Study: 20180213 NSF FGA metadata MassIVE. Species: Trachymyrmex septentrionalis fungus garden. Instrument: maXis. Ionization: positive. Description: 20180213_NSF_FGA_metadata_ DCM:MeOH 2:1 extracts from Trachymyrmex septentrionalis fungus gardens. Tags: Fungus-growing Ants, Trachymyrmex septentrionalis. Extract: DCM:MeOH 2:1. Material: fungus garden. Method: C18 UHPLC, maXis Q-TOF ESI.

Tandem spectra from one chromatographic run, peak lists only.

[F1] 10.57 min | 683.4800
[681.444,4%]
[640.548,4%]
[617.498,8%]
[616.504,27%]
[615.499,100%]
[615.415,4%]
[554.363,4%]
[518.202,4%]
[499.285,3%]
[402.474,3%]
[400.172,4%]
[386.340,6%]
[384.311,6%]
[384.284,3%]
[381.354,5%]
[348.297,4%]
[342.266,4%]
[330.317,4%]
[308.297,8%]
[301.212,4%]
[301.029,4%]
[298.202,4%]
[285.247,5%]
[163.032,4%]
[156.133,5%]
[125.097,6%]
[123.117,4%]
[113.131,4%]

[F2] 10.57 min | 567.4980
[567.503,100%]
[564.392,11%]
[525.420,9%]
[397.239,9%]
[365.183,9%]
[364.348,10%]
[337.331,20%]
[336.322,10%]
[335.260,11%]
[332.290,10%]
[330.263,9%]
[311.307,9%]
[310.328,9%]
[310.286,9%]
[309.297,28%]
[308.287,41%]
[296.306,12%]
[286.280,10%]
[281.299,9%]
[279.224,11%]
[253.195,11%]
[225.157,10%]
[217.113,14%]
[192.185,11%]
[189.152,11%]
[182.148,19%]
[153.162,13%]
[98.029,14%]

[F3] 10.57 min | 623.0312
[623.024,100%]
[619.389,27%]
[557.999,32%]
[541.028,19%]
[540.009,88%]
[487.515,19%]
[477.975,53%]
[476.014,38%]
[475.964,21%]
[455.963,19%]
[415.975,22%]
[413.977,18%]
[395.970,19%]
[393.971,65%]
[364.332,17%]
[354.913,22%]
[331.971,16%]
[324.320,17%]
[313.179,16%]
[308.288,22%]
[308.249,16%]
[291.948,17%]
[289.943,22%]
[270.923,22%]
[269.948,18%]
[258.122,17%]
[248.976,24%]
[151.125,18%]

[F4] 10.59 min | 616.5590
[616.557,100%]
[614.577,10%]
[614.515,10%]
[613.525,15%]
[613.472,12%]
[599.491,8%]
[578.589,11%]
[544.856,11%]
[453.382,9%]
[447.394,10%]
[358.309,11%]
[336.370,14%]
[333.299,12%]
[333.279,11%]
[332.292,67%]
[332.229,10%]
[327.220,11%]
[311.315,9%]
[310.314,8%]
[310.291,8%]
[291.255,14%]
[281.198,12%]
[274.884,8%]
[257.164,10%]
[226.052,9%]
[151.146,14%]
[133.091,15%]
[117.959,16%]

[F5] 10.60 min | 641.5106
[641.504,100%]
[639.562,14%]
[639.521,14%]
[639.485,11%]
[639.361,11%]
[638.514,14%]
[602.680,9%]
[575.321,8%]
[564.441,14%]
[561.522,11%]
[557.476,11%]
[478.412,9%]
[456.391,12%]
[396.218,10%]
[385.230,9%]
[363.341,8%]
[336.317,10%]
[330.277,10%]
[330.140,9%]
[312.302,9%]
[311.330,11%]
[310.302,82%]
[305.189,10%]
[299.279,11%]
[291.053,18%]
[205.193,11%]
[196.108,11%]
[177.153,9%]

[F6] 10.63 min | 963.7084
[961.549,41%]
[961.281,42%]
[961.194,42%]
[960.677,37%]
[960.240,41%]
[960.138,42%]
[953.218,44%]
[837.665,34%]
[819.234,40%]
[794.558,48%]
[716.402,62%]
[651.448,61%]
[517.359,59%]
[515.385,40%]
[413.173,52%]
[408.304,66%]
[310.264,41%]
[309.275,59%]
[308.267,100%]
[307.286,48%]
[307.258,40%]
[307.212,62%]
[288.155,60%]
[254.997,57%]
[166.116,59%]
[150.142,31%]
[147.968,40%]
[120.070,66%]

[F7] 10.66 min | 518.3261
[516.581,11%]
[516.439,29%]
[516.369,21%]
[515.532,8%]
[515.402,11%]
[475.292,5%]
[473.981,11%]
[463.808,8%]
[433.456,9%]
[433.371,8%]
[382.405,9%]
[292.217,9%]
[249.144,16%]
[239.214,6%]
[203.180,9%]
[187.158,10%]
[179.142,9%]
[169.010,21%]
[168.981,19%]
[168.009,100%]
[167.125,14%]
[163.148,13%]
[123.121,6%]

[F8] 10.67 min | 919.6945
[917.598,43%]
[886.723,43%]
[884.439,48%]
[860.631,48%]
[780.623,66%]
[667.355,51%]
[653.414,55%]
[639.270,56%]
[625.226,45%]
[613.371,54%]
[575.513,45%]
[490.345,52%]
[489.491,68%]
[350.149,59%]
[341.146,55%]
[340.212,77%]
[337.240,47%]
[311.125,56%]
[309.317,43%]
[309.081,56%]
[308.239,45%]
[307.256,60%]
[293.185,97%]
[281.114,68%]
[232.016,63%]
[177.110,77%]
[157.114,100%]
[149.130,54%]

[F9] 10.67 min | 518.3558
[518.357,9%]
[516.453,14%]
[516.403,20%]
[515.412,8%]
[515.376,9%]
[500.399,6%]
[470.287,6%]
[438.358,5%]
[437.944,5%]
[359.359,7%]
[356.952,6%]
[278.294,8%]
[271.248,8%]
[251.120,3%]
[248.117,9%]
[231.122,7%]
[173.145,6%]
[169.984,7%]
[169.030,5%]
[168.989,6%]
[168.168,4%]
[167.993,100%]
[152.102,8%]
[135.019,5%]
[119.081,9%]
[117.071,5%]
[95.089,5%]

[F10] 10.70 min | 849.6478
[849.652,100%]
[847.606,10%]
[847.154,7%]
[846.531,5%]
[807.618,4%]
[785.513,6%]
[735.477,4%]
[725.469,5%]
[695.447,6%]
[679.305,6%]
[625.351,4%]
[606.434,4%]
[563.355,4%]
[554.266,5%]
[496.831,5%]
[462.302,5%]
[323.179,5%]
[285.295,7%]
[283.258,5%]
[236.127,7%]
[207.113,6%]
[183.198,7%]
[178.139,4%]
[145.106,5%]
[127.041,6%]
[124.119,6%]
[123.067,5%]
[121.090,8%]

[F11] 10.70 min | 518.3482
[518.351,5%]
[516.441,14%]
[516.404,19%]
[515.563,4%]
[515.413,5%]
[515.252,7%]
[501.213,6%]
[437.420,3%]
[410.441,5%]
[314.936,4%]
[304.309,7%]
[303.206,7%]
[299.309,7%]
[259.207,3%]
[237.150,8%]
[217.153,6%]
[170.986,5%]
[170.038,6%]
[169.986,23%]
[169.962,4%]
[169.004,5%]
[167.992,100%]
[167.956,15%]
[135.016,4%]
[125.143,6%]
[123.121,11%]

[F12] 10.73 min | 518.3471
[516.427,7%]
[516.371,6%]
[515.445,3%]
[471.309,5%]
[466.447,3%]
[457.944,4%]
[439.400,4%]
[435.347,4%]
[433.419,4%]
[420.353,6%]
[404.385,4%]
[386.244,4%]
[355.327,4%]
[354.321,3%]
[345.183,4%]
[302.262,6%]
[230.203,4%]
[223.140,5%]
[190.937,8%]
[170.003,5%]
[169.977,5%]
[168.990,9%]
[168.062,5%]
[167.993,100%]
[161.962,4%]
[159.001,7%]
[123.113,3%]
[111.116,5%]

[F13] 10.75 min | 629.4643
[629.461,83%]
[627.569,61%]
[627.494,22%]
[626.555,56%]
[625.504,16%]
[550.438,18%]
[527.462,33%]
[491.342,17%]
[490.312,15%]
[490.235,21%]
[489.315,100%]
[485.398,13%]
[465.394,17%]
[433.264,30%]
[430.435,15%]
[419.241,22%]
[383.280,16%]
[349.149,26%]
[348.272,19%]
[347.226,13%]
[293.125,17%]
[293.096,30%]
[263.018,23%]
[236.092,19%]
[199.044,15%]
[192.012,21%]
[190.068,16%]
[151.126,16%]

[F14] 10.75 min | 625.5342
[624.026,17%]
[623.421,29%]
[623.015,40%]
[622.854,16%]
[622.716,21%]
[622.328,20%]
[622.022,100%]
[621.947,27%]
[621.903,17%]
[547.122,14%]
[541.037,15%]
[539.977,22%]
[489.289,26%]
[485.454,16%]
[484.435,18%]
[443.331,12%]
[415.986,15%]
[331.970,13%]
[322.258,13%]
[310.299,19%]
[293.096,13%]
[268.967,13%]
[266.231,14%]
[213.171,12%]
[193.066,17%]
[191.178,14%]
[187.143,12%]
[117.066,12%]

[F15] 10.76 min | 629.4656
[629.460,100%]
[627.956,16%]
[627.662,13%]
[627.593,12%]
[627.533,27%]
[627.448,21%]
[626.564,42%]
[625.641,13%]
[610.608,12%]
[604.396,12%]
[544.511,19%]
[509.271,12%]
[509.132,16%]
[506.379,14%]
[490.329,25%]
[489.319,52%]
[435.222,11%]
[350.172,13%]
[349.160,28%]
[348.297,15%]
[321.244,11%]
[317.272,16%]
[294.088,16%]
[257.224,12%]
[220.155,13%]
[192.146,11%]
[167.969,13%]
[109.095,12%]

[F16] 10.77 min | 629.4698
[627.851,18%]
[627.546,79%]
[627.511,57%]
[626.567,48%]
[626.535,69%]
[625.550,20%]
[576.442,18%]
[545.498,19%]
[528.460,22%]
[526.467,21%]
[491.347,24%]
[489.320,100%]
[412.396,27%]
[380.306,26%]
[349.152,30%]
[349.086,23%]
[328.271,19%]
[300.242,21%]
[297.086,19%]
[293.089,28%]
[280.242,21%]
[267.011,22%]
[263.201,21%]
[250.056,21%]
[175.011,34%]
[174.114,30%]
[154.124,19%]
[124.080,31%]

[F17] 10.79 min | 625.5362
[625.538,100%]
[623.535,16%]
[623.432,17%]
[623.298,17%]
[623.089,34%]
[623.025,55%]
[622.695,16%]
[622.441,19%]
[622.118,29%]
[622.031,72%]
[587.498,14%]
[558.069,15%]
[489.294,39%]
[484.475,18%]
[478.002,21%]
[475.979,26%]
[472.991,15%]
[455.977,13%]
[443.314,13%]
[421.453,15%]
[312.315,17%]
[310.318,28%]
[293.099,14%]
[269.936,16%]
[247.949,31%]
[210.972,14%]
[191.965,19%]
[119.086,16%]

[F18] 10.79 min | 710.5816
[708.615,56%]
[708.565,77%]
[707.614,47%]
[707.509,40%]
[707.468,50%]
[642.540,38%]
[641.553,79%]
[641.463,61%]
[596.305,36%]
[589.555,35%]
[551.375,59%]
[475.412,74%]
[474.422,37%]
[474.363,100%]
[472.433,47%]
[472.395,48%]
[472.341,53%]
[468.294,37%]
[455.327,39%]
[446.375,43%]
[363.364,36%]
[362.335,37%]
[354.216,36%]
[343.258,44%]
[339.332,37%]
[213.127,35%]
[208.139,34%]
[153.125,38%]

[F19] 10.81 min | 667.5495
[667.546,100%]
[665.511,6%]
[665.470,15%]
[629.475,19%]
[628.474,5%]
[603.489,6%]
[592.601,5%]
[568.332,6%]
[504.359,5%]
[504.301,30%]
[489.320,6%]
[484.277,5%]
[483.267,9%]
[478.984,6%]
[476.922,5%]
[408.334,5%]
[382.376,5%]
[365.388,5%]
[364.360,18%]
[363.353,9%]
[310.301,5%]
[301.060,11%]
[282.275,5%]
[255.212,5%]
[214.045,6%]
[168.025,8%]
[133.102,7%]
[130.071,6%]

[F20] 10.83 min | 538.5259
[536.531,4%]
[536.291,12%]
[504.516,4%]
[495.458,7%]
[454.322,4%]
[399.257,5%]
[385.293,5%]
[369.316,6%]
[312.331,6%]
[311.320,36%]
[310.315,100%]
[300.304,4%]
[283.307,7%]
[283.281,7%]
[282.991,3%]
[282.286,34%]
[282.241,6%]
[281.151,4%]
[253.140,4%]
[229.189,4%]
[226.214,4%]
[218.157,5%]
[197.140,6%]
[197.065,5%]
[191.066,4%]
[170.167,4%]
[117.089,5%]
[114.098,5%]

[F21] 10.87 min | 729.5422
[727.622,88%]
[727.599,86%]
[727.489,100%]
[726.620,35%]
[725.771,41%]
[711.548,92%]
[701.582,80%]
[686.460,73%]
[685.470,90%]
[685.370,35%]
[645.531,48%]
[505.285,33%]
[498.381,36%]
[496.366,88%]
[496.322,32%]
[493.260,35%]
[480.356,36%]
[474.409,37%]
[473.081,37%]
[470.352,76%]
[461.138,44%]
[449.304,78%]
[431.288,33%]
[349.115,44%]
[205.048,31%]
[195.022,36%]
[192.187,53%]
[184.074,38%]

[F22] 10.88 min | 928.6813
[926.732,65%]
[926.581,97%]
[915.442,61%]
[869.703,81%]
[869.611,62%]
[868.687,69%]
[868.565,70%]
[828.039,82%]
[793.559,64%]
[792.383,68%]
[761.604,67%]
[761.544,91%]
[760.681,63%]
[756.525,91%]
[718.062,61%]
[671.456,56%]
[636.265,58%]
[505.287,83%]
[433.267,97%]
[393.235,67%]
[381.085,81%]
[362.193,100%]
[323.108,61%]
[307.202,61%]
[272.137,70%]
[256.168,65%]
[184.079,69%]
[164.015,68%]

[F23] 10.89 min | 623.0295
[621.504,43%]
[621.421,43%]
[620.588,52%]
[619.474,39%]
[584.556,61%]
[583.513,55%]
[558.027,80%]
[557.946,47%]
[551.532,43%]
[540.030,65%]
[540.000,100%]
[539.969,39%]
[527.468,39%]
[474.435,62%]
[458.015,37%]
[457.392,53%]
[456.169,48%]
[454.317,58%]
[413.944,39%]
[401.299,45%]
[365.378,37%]
[356.144,39%]
[344.327,37%]
[344.264,37%]
[239.173,38%]
[224.055,39%]
[173.128,48%]
[121.087,52%]

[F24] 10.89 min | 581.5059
[581.511,100%]
[578.553,7%]
[564.465,6%]
[541.353,6%]
[539.431,11%]
[537.500,5%]
[535.477,6%]
[523.325,6%]
[413.363,6%]
[351.363,6%]
[337.355,5%]
[332.289,7%]
[327.223,12%]
[316.287,5%]
[311.299,7%]
[310.308,91%]
[308.283,6%]
[301.210,14%]
[283.284,8%]
[282.276,23%]
[274.161,5%]
[254.248,19%]
[241.245,6%]
[229.220,7%]
[186.987,6%]
[168.015,9%]
[109.106,8%]
[100.119,9%]

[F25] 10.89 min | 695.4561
[693.661,19%]
[693.524,29%]
[693.438,15%]
[692.494,20%]
[630.526,15%]
[629.508,14%]
[598.498,27%]
[597.549,18%]
[597.476,47%]
[577.525,16%]
[576.505,39%]
[575.497,100%]
[444.233,17%]
[439.240,12%]
[439.195,13%]
[408.259,25%]
[362.362,13%]
[332.285,13%]
[330.295,12%]
[263.239,12%]
[263.190,13%]
[240.140,13%]
[183.099,18%]
[173.150,13%]
[162.108,15%]
[161.128,18%]
[122.961,18%]
[120.966,33%]

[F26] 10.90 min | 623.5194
[621.966,100%]
[621.523,6%]
[558.043,7%]
[557.988,6%]
[540.042,31%]
[539.955,14%]
[520.043,6%]
[493.954,9%]
[478.989,7%]
[478.960,7%]
[478.006,6%]
[476.035,5%]
[475.455,7%]
[474.459,6%]
[416.959,5%]
[373.984,6%]
[360.158,7%]
[359.273,6%]
[333.965,5%]
[305.261,5%]
[291.912,8%]
[290.964,6%]
[288.947,6%]
[274.912,6%]
[265.950,6%]
[248.927,8%]
[207.179,5%]
[191.979,6%]

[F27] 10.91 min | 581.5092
[542.459,10%]
[542.365,13%]
[540.426,16%]
[368.333,10%]
[362.347,10%]
[353.747,15%]
[350.346,16%]
[332.295,10%]
[327.218,11%]
[326.319,17%]
[322.258,11%]
[311.315,14%]
[310.319,100%]
[310.266,11%]
[308.307,27%]
[302.224,12%]
[301.221,24%]
[299.270,9%]
[282.288,94%]
[282.239,12%]
[240.239,13%]
[235.227,11%]
[185.174,10%]
[168.004,23%]
[143.071,17%]
[122.075,11%]
[120.058,11%]
[97.093,12%]

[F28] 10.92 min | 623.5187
[621.987,100%]
[621.403,6%]
[620.531,9%]
[620.393,10%]
[601.958,7%]
[558.000,6%]
[551.652,6%]
[540.031,25%]
[539.967,10%]
[478.065,9%]
[477.960,11%]
[474.425,6%]
[456.017,9%]
[455.929,7%]
[442.379,6%]
[415.999,10%]
[413.969,7%]
[393.924,12%]
[374.052,6%]
[353.975,7%]
[350.305,7%]
[310.204,6%]
[301.205,11%]
[285.321,7%]
[271.109,7%]
[266.984,6%]
[264.147,9%]
[229.953,6%]

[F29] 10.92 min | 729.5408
[729.539,100%]
[727.998,21%]
[727.656,24%]
[727.622,36%]
[727.493,16%]
[704.893,11%]
[701.630,17%]
[686.440,23%]
[686.390,14%]
[686.364,13%]
[685.447,21%]
[685.369,11%]
[645.511,11%]
[498.406,13%]
[471.367,12%]
[470.369,28%]
[450.192,9%]
[448.300,17%]
[447.292,52%]
[447.257,19%]
[427.346,11%]
[336.168,9%]
[236.148,20%]
[236.126,11%]
[164.055,12%]
[151.136,14%]
[135.131,10%]
[113.063,10%]

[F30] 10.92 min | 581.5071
[579.493,25%]
[539.371,17%]
[506.447,20%]
[444.232,24%]
[374.250,17%]
[351.311,23%]
[336.321,19%]
[327.225,35%]
[311.306,25%]
[310.307,100%]
[309.256,17%]
[304.235,19%]
[301.233,32%]
[301.197,21%]
[282.272,75%]
[275.239,18%]
[263.109,18%]
[255.177,21%]
[254.259,33%]
[254.231,25%]
[254.195,18%]
[240.238,22%]
[219.207,18%]
[203.086,18%]
[167.995,29%]
[164.080,17%]
[133.092,21%]
[97.044,26%]

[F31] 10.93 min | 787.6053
[787.613,62%]
[785.618,4%]
[785.570,2%]
[785.521,5%]
[784.599,3%]
[784.555,3%]
[739.415,2%]
[711.572,2%]
[698.531,2%]
[696.540,4%]
[585.505,2%]
[382.309,2%]
[310.299,2%]
[259.087,2%]
[208.005,2%]
[204.987,2%]
[186.082,3%]
[186.066,2%]
[185.080,9%]
[184.074,100%]
[183.908,2%]
[125.000,4%]

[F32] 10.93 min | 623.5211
[623.523,100%]
[621.425,8%]
[617.963,7%]
[579.799,6%]
[558.039,10%]
[540.005,27%]
[476.068,6%]
[476.006,10%]
[455.986,13%]
[416.965,9%]
[413.983,14%]
[411.990,10%]
[399.321,6%]
[398.960,7%]
[393.946,12%]
[338.264,5%]
[336.352,8%]
[333.919,7%]
[322.728,6%]
[312.906,7%]
[308.311,6%]
[286.943,6%]
[250.925,7%]
[230.198,6%]
[205.202,5%]
[191.066,6%]
[173.087,6%]
[125.991,6%]

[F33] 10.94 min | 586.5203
[584.549,38%]
[584.389,49%]
[584.211,27%]
[583.487,52%]
[583.318,41%]
[543.381,28%]
[333.377,29%]
[333.309,53%]
[332.298,78%]
[328.236,41%]
[311.318,39%]
[310.315,100%]
[305.218,37%]
[304.267,94%]
[304.230,44%]
[301.216,34%]
[300.208,24%]
[283.299,49%]
[282.287,47%]
[282.269,46%]
[272.266,25%]
[254.218,28%]
[226.208,32%]
[206.155,34%]
[177.157,32%]
[146.046,27%]
[114.089,35%]
[114.065,25%]

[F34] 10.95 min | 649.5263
[647.708,43%]
[647.544,73%]
[647.472,82%]
[647.361,47%]
[647.287,87%]
[647.228,34%]
[646.527,63%]
[629.549,43%]
[610.531,36%]
[583.471,90%]
[549.388,43%]
[514.037,56%]
[484.289,40%]
[391.021,36%]
[364.368,96%]
[340.201,38%]
[336.259,53%]
[327.230,45%]
[322.272,35%]
[320.287,33%]
[307.098,39%]
[301.168,81%]
[299.204,38%]
[293.281,34%]
[232.109,39%]
[215.042,100%]
[181.167,57%]
[150.094,41%]

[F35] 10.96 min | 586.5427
[584.538,26%]
[584.295,11%]
[583.567,11%]
[565.407,14%]
[545.426,12%]
[462.342,13%]
[458.833,13%]
[334.294,11%]
[333.275,13%]
[332.300,53%]
[331.028,11%]
[330.306,31%]
[330.261,17%]
[327.248,48%]
[327.181,19%]
[316.954,11%]
[311.332,15%]
[310.320,45%]
[304.279,100%]
[302.228,13%]
[287.268,12%]
[284.304,11%]
[283.301,28%]
[283.268,13%]
[282.291,33%]
[254.262,24%]
[190.999,13%]
[167.999,11%]

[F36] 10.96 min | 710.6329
[708.779,38%]
[708.635,31%]
[708.484,65%]
[707.587,39%]
[707.518,30%]
[706.847,80%]
[607.479,32%]
[575.459,39%]
[551.374,50%]
[537.336,33%]
[474.396,100%]
[474.331,52%]
[472.389,67%]
[456.389,31%]
[414.376,31%]
[414.336,36%]
[380.725,33%]
[369.165,31%]
[308.312,50%]
[306.294,35%]
[301.171,36%]
[297.248,31%]
[281.272,34%]
[265.146,30%]
[252.733,32%]
[245.109,40%]
[236.151,52%]
[183.132,31%]

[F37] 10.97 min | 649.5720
[647.494,94%]
[647.435,51%]
[646.636,41%]
[646.485,83%]
[583.448,100%]
[568.021,81%]
[547.555,44%]
[478.185,54%]
[469.267,48%]
[394.272,44%]
[392.425,77%]
[374.200,42%]
[368.399,58%]
[366.372,46%]
[365.321,60%]
[364.385,47%]
[364.318,51%]
[349.240,76%]
[327.191,40%]
[293.180,40%]
[261.268,54%]
[254.191,56%]
[243.047,46%]
[237.223,58%]
[211.064,71%]
[179.088,46%]
[115.978,40%]
[100.104,87%]

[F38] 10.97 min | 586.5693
[583.499,32%]
[583.457,26%]
[547.356,23%]
[543.522,31%]
[540.039,31%]
[444.368,28%]
[406.450,25%]
[333.332,23%]
[332.315,100%]
[332.274,32%]
[332.251,24%]
[327.254,44%]
[327.186,26%]
[311.339,35%]
[310.330,78%]
[305.238,22%]
[304.283,99%]
[304.242,45%]
[301.239,62%]
[300.316,26%]
[283.273,27%]
[282.302,73%]
[282.265,44%]
[229.227,27%]
[219.121,22%]
[179.092,30%]
[161.118,23%]
[112.124,35%]

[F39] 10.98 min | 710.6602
[708.589,100%]
[707.153,30%]
[706.837,48%]
[641.508,38%]
[573.471,29%]
[551.340,30%]
[474.400,88%]
[472.707,29%]
[472.366,86%]
[465.261,29%]
[452.343,39%]
[452.030,27%]
[446.361,57%]
[431.295,40%]
[379.334,28%]
[342.091,33%]
[328.068,28%]
[309.307,32%]
[308.312,49%]
[301.175,38%]
[245.101,36%]
[236.155,99%]
[189.172,30%]
[163.121,54%]
[162.117,27%]
[144.104,35%]
[105.068,38%]
[98.094,43%]

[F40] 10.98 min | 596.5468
[594.269,16%]
[555.475,19%]
[553.458,28%]
[363.351,56%]
[362.347,100%]
[338.352,18%]
[311.314,22%]
[310.323,18%]
[280.271,32%]
[263.247,18%]
[260.150,16%]
[247.156,23%]
[245.114,24%]
[224.207,16%]
[218.203,15%]
[218.127,21%]
[202.095,20%]
[190.114,17%]
[175.015,18%]
[173.136,17%]
[158.122,15%]
[151.153,25%]
[142.171,24%]
[142.121,24%]
[137.135,21%]
[121.110,15%]
[117.071,15%]
[97.105,24%]

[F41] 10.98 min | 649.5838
[647.929,46%]
[647.541,100%]
[647.505,67%]
[647.446,41%]
[647.392,58%]
[646.956,40%]
[646.547,42%]
[645.513,43%]
[607.025,66%]
[589.467,49%]
[581.332,41%]
[569.337,53%]
[528.496,48%]
[465.235,45%]
[365.382,67%]
[364.380,76%]
[301.221,58%]
[283.283,58%]
[282.313,51%]
[266.256,42%]
[250.203,43%]
[247.205,48%]
[206.178,51%]
[192.094,48%]
[174.091,53%]
[168.074,81%]
[117.017,70%]
[115.075,47%]

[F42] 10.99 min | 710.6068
[710.606,100%]
[708.714,9%]
[708.677,8%]
[707.498,8%]
[663.540,13%]
[654.411,8%]
[652.528,10%]
[642.530,8%]
[611.522,8%]
[475.392,16%]
[475.359,18%]
[474.447,15%]
[474.372,27%]
[472.418,8%]
[472.359,12%]
[472.315,10%]
[446.400,9%]
[431.288,8%]
[428.314,8%]
[295.193,9%]
[284.296,8%]
[267.211,8%]
[245.274,11%]
[245.135,12%]
[236.142,24%]
[193.054,8%]
[175.141,8%]
[167.105,10%]

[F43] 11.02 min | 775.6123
[773.624,100%]
[773.512,53%]
[772.628,85%]
[760.635,51%]
[721.527,32%]
[689.871,34%]
[688.540,41%]
[687.550,54%]
[662.558,41%]
[627.501,34%]
[558.272,38%]
[524.305,35%]
[498.444,31%]
[496.385,36%]
[463.374,40%]
[383.282,32%]
[347.260,43%]
[304.265,34%]
[289.239,42%]
[247.225,32%]
[195.008,64%]
[184.081,52%]
[166.137,38%]
[164.034,44%]
[162.129,35%]
[144.111,34%]
[111.070,39%]
[109.084,47%]

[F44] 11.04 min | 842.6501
[842.655,100%]
[840.629,12%]
[835.709,2%]
[824.415,3%]
[822.546,4%]
[806.560,2%]
[784.783,2%]
[734.552,2%]
[731.513,6%]
[730.522,12%]
[728.520,3%]
[697.384,2%]
[659.467,2%]
[616.370,2%]
[509.324,3%]
[437.335,2%]
[435.195,2%]
[413.253,3%]
[363.256,2%]
[345.269,2%]
[318.190,3%]
[299.185,2%]
[281.113,4%]
[273.974,3%]
[268.015,4%]
[263.299,2%]
[235.102,3%]
[147.027,3%]

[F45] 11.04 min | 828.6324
[828.631,91%]
[826.501,5%]
[825.473,7%]
[824.452,8%]
[758.581,9%]
[717.499,7%]
[716.523,5%]
[671.509,5%]
[576.428,13%]
[575.441,11%]
[575.408,9%]
[552.701,6%]
[464.169,5%]
[417.290,5%]
[392.282,23%]
[391.362,6%]
[391.281,100%]
[362.359,6%]
[349.264,5%]
[322.205,8%]
[254.107,7%]
[240.167,6%]
[222.161,18%]
[194.128,13%]
[179.103,5%]
[172.118,6%]
[115.059,5%]
[111.040,7%]

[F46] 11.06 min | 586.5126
[586.506,100%]
[584.511,6%]
[583.262,6%]
[582.816,7%]
[547.375,5%]
[520.075,6%]
[422.298,6%]
[366.276,5%]
[364.348,5%]
[338.285,6%]
[333.294,7%]
[332.288,15%]
[330.276,36%]
[327.004,6%]
[307.211,6%]
[306.257,6%]
[305.265,12%]
[304.262,48%]
[300.282,9%]
[287.164,6%]
[283.278,7%]
[276.297,7%]
[256.197,7%]
[254.252,5%]
[195.137,7%]
[194.077,5%]
[163.173,5%]
[154.122,7%]

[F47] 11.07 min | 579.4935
[579.501,100%]
[577.531,3%]
[576.502,3%]
[563.364,3%]
[562.365,5%]
[539.441,3%]
[539.365,3%]
[537.258,3%]
[481.411,3%]
[413.380,3%]
[395.375,5%]
[364.360,3%]
[350.339,5%]
[337.353,3%]
[299.291,4%]
[265.260,3%]
[254.270,3%]
[228.177,4%]
[226.248,3%]
[203.136,4%]
[191.110,3%]
[169.988,3%]
[167.993,18%]
[163.198,3%]
[161.124,3%]
[147.116,5%]
[135.128,3%]
[115.962,3%]

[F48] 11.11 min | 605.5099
[605.501,100%]
[603.575,11%]
[603.449,11%]
[603.424,10%]
[602.573,11%]
[602.499,4%]
[602.448,6%]
[522.899,6%]
[502.456,5%]
[442.277,5%]
[438.343,4%]
[399.979,5%]
[395.235,4%]
[351.324,6%]
[327.226,4%]
[323.328,4%]
[322.306,6%]
[322.226,7%]
[310.302,12%]
[300.283,4%]
[282.273,6%]
[276.268,4%]
[244.123,4%]
[242.172,5%]
[184.133,4%]
[167.997,10%]
[151.145,4%]
[109.105,4%]

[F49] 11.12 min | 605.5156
[605.523,100%]
[603.578,8%]
[603.400,29%]
[587.558,7%]
[574.509,9%]
[565.461,7%]
[436.406,8%]
[402.306,6%]
[354.229,7%]
[350.342,7%]
[327.227,9%]
[316.262,6%]
[295.234,6%]
[294.246,6%]
[293.298,7%]
[293.172,9%]
[282.286,7%]
[269.150,6%]
[204.184,8%]
[192.109,6%]
[183.048,6%]
[169.994,7%]
[167.995,12%]
[154.137,6%]
[138.094,9%]
[119.962,6%]
[117.962,7%]
[109.100,9%]

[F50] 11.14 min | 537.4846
[535.757,38%]
[535.293,39%]
[534.495,37%]
[534.472,28%]
[518.862,49%]
[518.558,41%]
[441.401,30%]
[379.773,35%]
[363.797,69%]
[359.281,33%]
[355.275,41%]
[338.814,57%]
[338.385,54%]
[310.335,42%]
[307.799,39%]
[304.190,58%]
[291.803,65%]
[282.277,100%]
[257.219,41%]
[251.214,73%]
[244.214,47%]
[241.049,46%]
[236.968,51%]
[189.129,36%]
[117.958,62%]
[111.118,74%]

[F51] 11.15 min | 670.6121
[670.617,100%]
[668.580,8%]
[667.538,13%]
[646.970,7%]
[646.406,8%]
[622.424,7%]
[622.098,7%]
[600.519,9%]
[600.482,9%]
[567.365,7%]
[543.287,9%]
[485.259,7%]
[475.308,10%]
[387.346,26%]
[386.331,60%]
[380.973,8%]
[353.259,9%]
[264.092,8%]
[223.095,7%]
[219.166,9%]
[217.134,8%]
[178.165,7%]
[178.150,8%]
[167.169,9%]
[162.048,13%]
[119.049,9%]
[111.124,9%]
[111.076,13%]
